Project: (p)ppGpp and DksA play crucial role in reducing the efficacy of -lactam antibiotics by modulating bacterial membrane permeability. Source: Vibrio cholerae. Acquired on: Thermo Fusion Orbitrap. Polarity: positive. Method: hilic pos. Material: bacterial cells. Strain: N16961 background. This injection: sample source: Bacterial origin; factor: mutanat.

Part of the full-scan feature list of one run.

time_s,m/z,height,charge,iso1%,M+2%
596,268.8314,8.0e3,-,-,-
596,248.7815,5.7e3,-,-,-
596,238.1801,4.6e3,-,-,-
598,324.7113,4.4e3,-,-,-
598,348.0704,4.2e3,-,-,-
600,276.2533,7.1e3,-,-,-
601,484.6529,7.1e3,-,-,-
603,473.2650,5.6e3,-,-,-
603,340.2596,4.5e3,-,-,-
603,81.0700,4.3e3,-,-,-
605,169.0374,5.8e3,-,-,-
605,611.1850,5.0e3,-,-,-
605,378.6751,5.0e3,-,-,-
605,450.6159,4.6e3,-,-,-
607,94.9297,4.2e4,-,-,-
607,374.6860,7.3e3,-,-,-
609,195.1226,6.6e3,-,-,-
609,98.0714,4.6e3,-,-,-
612,534.7030,5.3e3,-,-,-
614,195.1222,6.4e3,-,-,-
614,355.0115,4.5e3,-,-,-
614,113.0711,4.2e3,-,-,-
614,390.6599,4.2e3,-,-,-
617,136.1050,1.1e4,-,-,-
617,372.3191,6.0e3,-,-,-
619,286.7845,9.0e3,-,-,-
619,538.1625,5.5e3,-,-,-
619,526.6507,5.2e3,-,-,-
619,668.5915,4.2e3,-,-,-
621,200.1838,5.9e3,-,-,-
621,588.6513,4.6e3,-,-,-
621,172.8514,4.5e3,-,-,-
621,360.7094,4.2e3,-,-,-
623,306.7744,1.2e4,-,-,-
623,195.1226,6.4e3,-,-,-
626,378.6810,6.1e3,-,-,-
628,600.5829,4.5e3,-,-,-
628,390.7696,4.3e3,-,-,-
628,448.6765,4.2e3,-,-,-
632,316.7857,4.5e3,-,-,-
632,486.6503,4.4e3,-,-,-
632,306.7400,4.2e3,-,-,-
633,203.0855,1.1e4,-,-,-
633,144.1383,4.9e3,-,-,-
633,536.6034,4.7e3,-,-,-
637,232.8418,9.8e3,-,-,-
637,572.6771,6.6e3,-,-,-
637,101.0962,6.0e3,-,-,-
637,414.6181,4.3e3,-,-,-
640,137.0458,5.4e3,-,-,-
640,390.6601,5.2e3,-,-,-
642,584.6093,6.1e3,-,-,-
642,207.1744,4.9e3,-,-,-
642,136.0758,4.9e3,-,-,-
644,250.8653,8.2e3,-,-,-
646,195.1226,6.8e3,-,-,-
646,434.3127,4.8e3,-,-,-
648,243.2319,5.0e3,-,-,-
648,177.0071,4.7e3,-,-,-
648,86.0602,4.2e3,-,-,-
649,484.5559,6.3e3,-,-,-
649,315.2531,4.8e3,-,-,-
649,87.0442,4.6e3,-,-,-
649,176.0931,4.2e3,-,-,-
651,310.3105,4.9e3,-,-,-
653,392.6576,6.9e3,-,-,-
653,98.0714,5.0e3,-,-,-
655,570.6797,5.6e3,-,-,-
655,197.1536,5.1e3,-,-,-
655,239.1490,4.2e3,-,-,-
656,488.5505,4.8e3,-,-,-
656,299.2581,4.8e3,-,-,-
656,134.0812,4.4e3,-,-,-
656,272.8080,4.4e3,-,-,-
658,203.0811,1.0e4,-,-,-
658,175.1329,1.0e4,-,-,-
658,608.6356,4.4e3,-,-,-
660,172.1526,6.1e3,-,-,-
660,97.1013,6.0e3,-,-,-
660,172.8514,4.9e3,-,-,-
660,141.0053,4.3e3,-,-,-
660,500.6270,4.2e3,-,-,-
660,269.2476,4.2e3,-,-,-
662,94.9297,4.3e4,-,-,-
667,195.1225,9.9e3,-,-,-
667,102.0551,4.2e3,-,-,-
669,611.1848,6.6e3,-,-,-
671,306.2721,4.5e3,-,-,-
672,214.8499,4.9e3,-,-,-
672,390.7178,4.7e3,-,-,-
672,219.1744,4.2e3,-,-,-
674,263.2493,7.7e3,-,-,-
674,195.1227,6.7e3,-,-,-
674,340.2597,5.9e3,-,-,-
674,185.1536,5.0e3,-,-,-
674,318.8427,4.8e3,-,-,-
676,252.8055,6.6e3,-,-,-
676,274.2459,5.5e3,-,-,-
676,544.6560,5.0e3,-,-,-
676,442.6549,4.4e3,-,-,-
676,166.0517,4.3e3,-,-,-
678,371.1013,5.0e3,-,-,-
678,169.0374,4.4e3,-,-,-
678,534.7031,4.3e3,-,-,-
679,118.0944,6.4e3,-,-,-
679,309.2466,6.3e3,-,-,-
679,558.5854,5.9e3,-,-,-
681,410.7204,6.9e3,-,-,-
681,684.5656,5.3e3,-,-,-
681,594.5614,4.4e3,-,-,-
681,710.5891,4.3e3,-,-,-
683,458.6290,6.8e3,-,-,-
683,284.8053,4.4e3,-,-,-
685,139.1118,4.0e4,-,-,-
685,276.2533,6.8e3,-,-,-
685,289.1412,5.1e3,-,-,-
686,323.2986,8.1e3,-,-,-
686,376.7879,5.1e3,-,-,-
688,123.0918,6.3e3,-,-,-
688,468.5818,5.5e3,-,-,-
688,378.6750,4.5e3,-,-,-
688,201.0264,4.3e3,-,-,-
692,345.0872,4.7e3,-,-,-
692,221.1383,4.5e3,-,-,-
692,219.1744,4.1e3,-,-,-
694,160.9014,5.6e4,-,-,-
694,380.7070,5.2e3,-,-,-
694,524.6530,4.5e3,-,-,-
694,288.7820,4.5e3,-,-,-
695,181.0285,4.9e4,-,-,-
695,203.0811,1.1e4,-,-,-
695,195.1226,6.7e3,-,-,-
697,486.5532,5.0e3,-,-,-
697,408.6261,4.6e3,-,-,-
697,348.7849,4.6e3,-,-,-
697,482.6556,4.5e3,-,-,-
697,252.8628,4.2e3,-,-,-
699,366.7306,8.6e3,-,-,-
699,446.6788,4.4e3,-,-,-
701,398.6731,9.9e3,-,-,-
701,450.6160,4.2e3,-,-,-
702,306.2428,5.9e3,-,-,-
704,178.0355,7.9e3,-,-,-
704,188.1281,4.6e3,-,-,-
704,658.5416,4.4e3,-,-,-
704,137.1074,4.4e3,-,-,-
706,163.1329,5.3e4,-,-,-
706,118.0864,1.3e4,-,-,-
706,306.2639,5.7e3,-,-,-
706,248.7814,5.3e3,-,-,-
706,344.7432,4.9e3,-,-,-
708,308.7719,7.1e3,-,-,-
708,684.5656,5.2e3,-,-,-
708,398.6440,4.6e3,-,-,-
708,128.0707,4.3e3,-,-,-
708,185.1172,4.2e3,-,-,-
710,263.2493,8.7e3,-,-,-
710,388.7202,6.3e3,-,-,-
710,289.7773,4.2e3,-,-,-
711,426.6944,7.2e3,-,-,-
711,386.6939,6.3e3,-,-,-
711,460.6264,5.1e3,-,-,-
711,378.6809,4.7e3,-,-,-
711,252.9189,4.4e3,-,-,-
717,94.9297,4.1e4,-,-,-
717,71.0857,1.6e4,-,-,-
717,294.7899,4.5e3,-,-,-
717,315.2531,4.5e3,-,-,-
717,116.0529,4.4e3,-,-,-
718,390.6600,4.7e3,-,-,-
718,608.6357,4.2e3,-,-,-
720,257.2476,9.4e3,-,-,-
720,104.0788,5.2e3,-,-,-
720,213.8473,4.6e3,-,-,-
720,219.1744,4.2e3,-,-,-
722,312.7615,4.5e3,-,-,-
722,532.5616,4.4e3,-,-,-
722,236.8314,4.2e3,-,-,-
725,94.0653,1.7e4,-,-,-
729,234.2428,4.4e3,-,-,-
729,200.1838,4.3e3,-,-,-
731,456.6314,4.8e3,-,-,-
733,203.0855,1.2e4,-,-,-
733,286.7766,5.3e3,-,-,-
734,124.0244,5.6e3,-,-,-
734,408.7410,5.1e3,-,-,-
734,538.1627,4.6e3,-,-,-
734,169.1223,4.5e3,-,-,-
734,345.0871,4.3e3,-,-,-
738,276.8316,8.4e3,-,-,-
738,195.1227,8.0e3,-,-,-
738,324.7114,4.6e3,-,-,-
738,474.6032,4.5e3,-,-,-
740,469.2771,5.1e3,-,-,-
740,684.5651,4.3e3,-,-,-
741,132.1496,1.6e4,-,-,-
741,125.0710,5.2e3,-,-,-
743,158.9220,4.2e3,-,-,-
745,94.9297,4.1e4,-,-,-
745,536.6035,6.2e3,-,-,-
